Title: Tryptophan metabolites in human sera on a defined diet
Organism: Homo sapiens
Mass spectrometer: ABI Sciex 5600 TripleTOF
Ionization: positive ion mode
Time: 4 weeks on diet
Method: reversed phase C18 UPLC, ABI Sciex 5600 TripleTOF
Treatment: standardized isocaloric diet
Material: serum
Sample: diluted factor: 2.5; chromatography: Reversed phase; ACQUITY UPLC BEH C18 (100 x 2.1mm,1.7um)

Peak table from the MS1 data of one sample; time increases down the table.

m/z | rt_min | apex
158.977 | 7.17 | 2.2e3
391.277 | 7.17 | 1.7e3
130.978 | 7.17 | 1.7e3
112.965 | 7.17 | 1.4e3
352.352 | 7.17 | 1.0e3
89.947 | 7.17 | 9.7e2
145.944 | 7.17 | 8.0e2
176.088 | 7.25 | 1.9e3
130.077 | 7.25 | 1.6e3
185.134 | 7.28 | 1.7e3
186.077 | 7.32 | 9.1e2
311.182 | 7.36 | 2.1e3
271.184 | 7.36 | 2.0e3
253.172 | 7.36 | 1.3e3
195.120 | 7.40 | 2.5e3
109.110 | 7.40 | 1.0e3
215.151 | 7.44 | 6.3e3
255.149 | 7.44 | 6.1e3
171.119 | 7.44 | 2.8e3
211.117 | 7.44 | 2.8e3
125.107 | 7.44 | 2.2e3
273.201 | 7.44 | 2.0e3
169.103 | 7.44 | 8.9e2
233.165 | 7.51 | 1.4e3
129.066 | 7.51 | 1.2e3
327.116 | 7.51 | 8.6e2
286.083 | 7.51 | 7.8e2
197.138 | 7.51 | 7.6e2
310.237 | 7.55 | 1.8e3
208.153 | 7.59 | 1.7e3
216.154 | 7.59 | 1.4e3
313.198 | 7.63 | 1.5e4
273.200 | 7.63 | 1.4e4
186.168 | 7.63 | 3.4e3
301.153 | 7.63 | 3.1e3
169.139 | 7.63 | 1.6e3
300.180 | 7.63 | 9.2e2
259.182 | 7.63 | 8.6e2
255.187 | 7.67 | 9.1e3
169.104 | 7.67 | 1.9e3
318.230 | 7.67 | 8.9e2
123.092 | 7.67 | 8.8e2
152.031 | 7.71 | 4.0e3
195.120 | 7.71 | 2.3e3
109.110 | 7.71 | 1.2e3
155.122 | 7.71 | 7.7e2
299.180 | 7.82 | 4.2e3
259.183 | 7.82 | 3.2e3
130.978 | 7.82 | 1.2e3
139.124 | 7.90 | 1.4e3
195.120 | 8.05 | 1.3e3
405.294 | 8.05 | 8.3e2
198.169 | 8.17 | 9.0e3
267.151 | 8.17 | 1.0e3
283.184 | 8.17 | 1.0e3
117.945 | 8.17 | 7.5e2
237.136 | 8.24 | 1.4e3
139.124 | 8.32 | 2.0e3
333.183 | 8.43 | 4.4e3
299.174 | 8.55 | 1.3e3
125.071 | 8.55 | 1.3e3
331.244 | 8.59 | 2.4e3
327.217 | 8.59 | 2.4e3
288.221 | 8.59 | 1.1e3
229.167 | 8.66 | 1.0e5
269.165 | 8.66 | 8.5e4
230.171 | 8.66 | 4.4e4
270.169 | 8.66 | 2.7e4
171.118 | 8.66 | 2.0e4
247.181 | 8.66 | 2.0e4
125.107 | 8.66 | 1.0e4
300.100 | 8.66 | 9.9e3
211.154 | 8.66 | 5.1e3
285.136 | 8.66 | 4.8e3
97.109 | 8.66 | 3.4e3
313.197 | 8.66 | 3.2e3
303.107 | 8.66 | 3.0e3
291.149 | 8.66 | 2.5e3
273.200 | 8.66 | 2.2e3
266.157 | 8.66 | 1.7e3
268.317 | 8.66 | 1.7e3
341.132 | 8.66 | 1.6e3
153.105 | 8.66 | 1.5e3
107.095 | 8.66 | 1.4e3
193.141 | 8.66 | 1.2e3
135.093 | 8.66 | 1.1e3
143.120 | 8.66 | 9.1e2
293.247 | 8.66 | 8.6e2
234.171 | 8.70 | 1.2e3
127.123 | 8.74 | 1.2e3
229.167 | 8.82 | 6.6e4
269.165 | 8.82 | 4.7e4
171.118 | 8.82 | 7.0e3
300.099 | 8.82 | 6.0e3
247.180 | 8.82 | 5.1e3
125.107 | 8.82 | 3.6e3
211.154 | 8.82 | 1.2e3
253.168 | 8.82 | 1.1e3
341.130 | 8.82 | 7.8e2
314.268 | 8.93 | 5.3e3
222.170 | 9.05 | 6.4e3
200.185 | 9.05 | 6.0e3
183.156 | 9.05 | 2.8e3
139.124 | 9.05 | 9.0e2
165.143 | 9.05 | 7.9e2
253.169 | 9.09 | 1.1e3
240.182 | 9.09 | 7.5e2
301.235 | 9.20 | 1.6e3
341.233 | 9.20 | 1.2e3
124.976 | 9.24 | 1.1e3
119.096 | 9.24 | 9.8e2
236.194 | 9.24 | 9.5e2
463.343 | 9.24 | 8.9e2
155.122 | 9.24 | 7.7e2
212.186 | 9.32 | 6.3e3
252.184 | 9.32 | 3.2e3
295.185 | 9.32 | 2.1e3
273.199 | 9.32 | 9.4e2
223.118 | 9.39 | 1.3e4
201.133 | 9.39 | 5.4e3
87.050 | 9.39 | 9.3e2
352.287 | 9.43 | 1.9e3
253.167 | 9.43 | 1.2e3
209.138 | 9.43 | 1.1e3
315.213 | 9.43 | 8.2e2
292.221 | 9.51 | 8.5e2
234.172 | 9.55 | 1.3e3
212.187 | 9.55 | 9.3e2
301.236 | 9.58 | 4.3e3
341.234 | 9.58 | 3.0e3
283.222 | 9.58 | 1.8e3
232.161 | 9.58 | 7.7e2
157.100 | 9.66 | 2.0e3
314.115 | 9.66 | 1.8e3
225.171 | 9.66 | 1.2e3
283.183 | 9.70 | 2.4e4
243.186 | 9.70 | 1.6e4
261.197 | 9.70 | 7.6e3
350.272 | 9.70 | 1.3e3
328.287 | 9.70 | 9.7e2
328.219 | 9.74 | 4.3e3
288.221 | 9.74 | 4.0e3
350.294 | 9.74 | 2.4e3
229.168 | 9.74 | 2.2e3
358.150 | 9.74 | 1.6e3
343.191 | 9.74 | 7.4e2
347.270 | 9.78 | 3.0e3
325.286 | 9.78 | 2.0e3
316.284 | 9.81 | 1.0e4
327.215 | 9.85 | 2.0e4
287.218 | 9.85 | 1.3e4
243.185 | 10.01 | 1.2e4
225.134 | 10.01 | 5.4e3
185.136 | 10.01 | 3.7e3
125.107 | 10.01 | 1.7e3
327.215 | 10.31 | 3.5e3
295.184 | 10.31 | 1.8e3
350.270 | 10.31 | 1.5e3
277.072 | 10.39 | 2.1e4
237.135 | 10.39 | 1.1e4
215.151 | 10.39 | 5.9e3
330.302 | 10.39 | 3.4e3
315.170 | 10.39 | 3.1e3
334.274 | 10.39 | 1.4e3
255.187 | 10.39 | 1.0e3
129.066 | 10.39 | 8.0e2
236.188 | 10.43 | 1.2e4
214.203 | 10.43 | 1.1e4
197.174 | 10.43 | 3.5e3
179.161 | 10.43 | 1.8e3
254.201 | 10.43 | 1.8e3
213.169 | 10.43 | 1.3e3
161.149 | 10.43 | 1.2e3
226.204 | 10.47 | 1.6e4
266.202 | 10.47 | 8.3e3
387.248 | 10.54 | 2.0e3
315.253 | 10.58 | 2.7e3
355.251 | 10.58 | 2.6e3
332.258 | 10.58 | 1.1e3
361.288 | 10.62 | 1.0e3
352.286 | 10.66 | 1.4e3
341.233 | 10.70 | 3.3e3
427.245 | 10.70 | 2.9e3
274.305 | 10.70 | 1.9e3
369.234 | 10.73 | 1.9e3
257.202 | 10.81 | 1.2e5
297.200 | 10.81 | 1.1e5
275.215 | 10.81 | 6.9e4
258.206 | 10.81 | 3.8e4
276.219 | 10.81 | 2.4e4
171.118 | 10.81 | 1.6e4
239.190 | 10.81 | 9.0e3
328.134 | 10.81 | 5.4e3
189.131 | 10.81 | 4.8e3
125.107 | 10.81 | 3.4e3
319.184 | 10.81 | 1.5e3
97.109 | 10.81 | 1.3e3
314.183 | 10.81 | 1.3e3
301.235 | 10.89 | 1.2e3
350.270 | 10.89 | 1.2e3
217.128 | 10.89 | 8.2e2
344.283 | 10.89 | 7.7e2
181.104 | 10.93 | 4.2e3
223.121 | 10.93 | 3.7e3
341.234 | 10.93 | 3.3e3
246.178 | 10.96 | 2.1e3
215.150 | 11.00 | 2.2e3
257.203 | 11.08 | 2.4e4
297.201 | 11.08 | 2.4e4
315.216 | 11.08 | 2.2e3
383.252 | 11.08 | 2.0e3
328.135 | 11.08 | 1.8e3
68.016 | 11.08 | 1.2e3
355.304 | 11.08 | 9.8e2
354.302 | 11.08 | 9.3e2
330.302 | 11.08 | 9.3e2
313.176 | 11.08 | 9.1e2
283.183 | 11.19 | 3.1e3
242.311 | 11.27 | 7.5e2
353.234 | 11.31 | 7.3e2
448.358 | 11.35 | 2.0e3
397.230 | 11.35 | 1.6e3
414.347 | 11.39 | 1.7e3
432.359 | 11.39 | 1.2e3
354.303 | 11.39 | 9.4e2
269.204 | 11.39 | 8.5e2
297.295 | 11.46 | 8.5e2
311.182 | 11.50 | 2.0e3
296.291 | 11.58 | 3.5e3
369.269 | 11.58 | 3.0e3
329.270 | 11.58 | 2.1e3
337.292 | 11.58 | 1.3e3
441.262 | 11.62 | 4.6e3
485.294 | 11.62 | 3.0e3
375.305 | 11.62 | 2.3e3
469.298 | 11.62 | 1.7e3
353.320 | 11.62 | 1.6e3
429.300 | 11.62 | 1.5e3
445.296 | 11.62 | 1.5e3
401.264 | 11.62 | 1.5e3
356.319 | 11.62 | 8.1e2
158.169 | 11.65 | 1.5e3
250.205 | 11.69 | 9.5e3
228.220 | 11.69 | 8.6e3
211.191 | 11.69 | 2.0e3
310.272 | 11.69 | 1.7e3
268.219 | 11.69 | 1.3e3
193.178 | 11.69 | 1.2e3
441.297 | 11.69 | 1.0e3
175.166 | 11.69 | 1.0e3
153.143 | 11.69 | 7.4e2
355.250 | 11.73 | 4.8e4
315.252 | 11.73 | 3.0e4
229.168 | 11.73 | 7.5e3
251.153 | 11.73 | 1.1e3
378.328 | 11.77 | 2.6e3
257.202 | 11.77 | 1.7e3
386.182 | 11.77 | 1.6e3
333.264 | 11.77 | 1.3e3
397.230 | 11.77 | 1.1e3
252.222 | 11.77 | 1.1e3
369.232 | 11.77 | 8.5e2
336.289 | 11.81 | 5.8e3
296.291 | 11.81 | 3.8e3
292.220 | 11.81 | 9.0e2
145.136 | 11.85 | 3.1e3
257.098 | 11.85 | 1.4e3
429.297 | 11.85 | 1.1e3
469.296 | 11.85 | 1.0e3
311.217 | 11.88 | 4.1e4
289.233 | 11.88 | 1.6e4
185.135 | 11.88 | 9.9e2
383.248 | 11.92 | 1.7e3
211.155 | 11.96 | 2.3e3
251.153 | 11.96 | 1.7e3
262.206 | 11.96 | 1.4e3
423.249 | 11.96 | 1.3e3
255.188 | 12.00 | 1.0e3
299.173 | 12.00 | 7.3e2
455.279 | 12.04 | 8.7e3
336.289 | 12.04 | 5.9e3
415.282 | 12.04 | 4.0e3
352.286 | 12.04 | 3.4e3
296.292 | 12.04 | 2.8e3
278.279 | 12.04 | 9.8e2
443.316 | 12.11 | 5.3e3
483.315 | 12.11 | 5.2e3
271.220 | 12.11 | 2.4e3
311.218 | 12.11 | 2.3e3
461.328 | 12.11 | 1.7e3
425.303 | 12.11 | 1.0e3
294.276 | 12.15 | 3.2e3
257.203 | 12.15 | 2.0e3
309.166 | 12.15 | 1.8e3
441.301 | 12.15 | 7.7e2
221.177 | 12.15 | 7.6e2
481.299 | 12.15 | 7.3e2
370.339 | 12.19 | 1.4e4
276.224 | 12.19 | 1.3e3
281.203 | 12.19 | 1.2e3
394.341 | 12.19 | 1.1e3
369.232 | 12.19 | 7.7e2
245.105 | 12.23 | 1.1e3
149.037 | 12.23 | 7.6e2
389.322 | 12.27 | 5.6e3
335.277 | 12.27 | 1.9e3
367.338 | 12.27 | 1.7e3
403.313 | 12.27 | 1.2e3
295.279 | 12.27 | 8.9e2
369.268 | 12.34 | 1.3e4
254.239 | 12.34 | 3.7e3
397.266 | 12.34 | 3.3e3
357.268 | 12.34 | 1.7e3
447.344 | 12.34 | 8.6e2
323.220 | 12.34 | 7.9e2
462.333 | 12.34 | 7.4e2
350.271 | 12.38 | 3.4e3
229.168 | 12.42 | 5.7e4
334.273 | 12.42 | 9.7e3
251.153 | 12.42 | 7.0e3
294.275 | 12.42 | 5.1e3
312.289 | 12.42 | 3.2e3
373.316 | 12.42 | 1.6e3
355.305 | 12.42 | 1.1e3
171.118 | 12.42 | 1.0e3
253.169 | 12.42 | 9.1e2
370.271 | 12.46 | 2.8e3
332.257 | 12.46 | 1.1e3
237.173 | 12.46 | 9.1e2
54.012 | 12.50 | 1.5e4
357.319 | 12.50 | 9.6e3
329.270 | 12.50 | 3.7e3
242.237 | 12.50 | 2.5e3
264.222 | 12.50 | 2.3e3
375.332 | 12.50 | 2.2e3
469.297 | 12.54 | 1.2e4
429.299 | 12.54 | 9.6e3
342.318 | 12.54 | 4.9e3
276.223 | 12.54 | 3.9e3
172.187 | 12.54 | 3.6e3
437.267 | 12.54 | 1.9e3
457.334 | 12.54 | 1.8e3
254.240 | 12.54 | 1.7e3
464.339 | 12.54 | 1.7e3
236.226 | 12.54 | 1.6e3
201.185 | 12.54 | 8.7e2
492.377 | 12.54 | 8.7e2
219.197 | 12.54 | 7.9e2
491.282 | 12.54 | 7.5e2
325.235 | 12.57 | 5.3e4
285.238 | 12.57 | 4.5e4
303.251 | 12.57 | 1.9e4
450.376 | 12.57 | 5.9e3
338.305 | 12.57 | 3.9e3
199.153 | 12.57 | 1.1e3
347.221 | 12.57 | 1.0e3
281.203 | 12.57 | 1.0e3
483.353 | 12.57 | 9.4e2
286.175 | 12.65 | 1.8e4
381.269 | 12.65 | 1.8e3
60.048 | 12.65 | 1.4e3
398.374 | 12.69 | 1.8e3
251.155 | 12.73 | 9.6e3
209.139 | 12.73 | 6.5e3
328.286 | 12.73 | 2.1e3
487.349 | 12.73 | 1.5e3
348.256 | 12.73 | 8.7e2
439.282 | 12.77 | 8.9e3
483.314 | 12.77 | 8.4e3
443.316 | 12.77 | 7.0e3
378.284 | 12.77 | 6.5e3
311.218 | 12.77 | 5.4e3
229.167 | 12.77 | 3.5e3
417.298 | 12.77 | 3.5e3
411.283 | 12.77 | 3.0e3
243.186 | 12.77 | 2.1e3
451.284 | 12.77 | 1.7e3
265.170 | 12.77 | 1.7e3
461.330 | 12.77 | 1.6e3
371.286 | 12.77 | 1.6e3
271.221 | 12.77 | 1.2e3
324.327 | 12.80 | 1.7e3
364.325 | 12.80 | 1.4e3
241.205 | 12.80 | 1.3e3
252.259 | 12.80 | 1.0e3
383.284 | 12.84 | 2.3e5
362.304 | 12.84 | 1.6e4
406.364 | 12.84 | 7.2e3
257.203 | 12.84 | 3.0e3
461.362 | 12.88 | 1.8e3
465.298 | 12.88 | 9.6e2
356.394 | 12.92 | 3.1e3
417.333 | 12.92 | 2.3e3
280.295 | 12.92 | 8.0e2
395.374 | 12.96 | 8.8e2
357.320 | 13.00 | 7.9e3
292.259 | 13.00 | 1.9e3
290.241 | 13.00 | 1.2e3
279.263 | 13.00 | 9.9e2
398.810 | 13.00 | 7.8e2
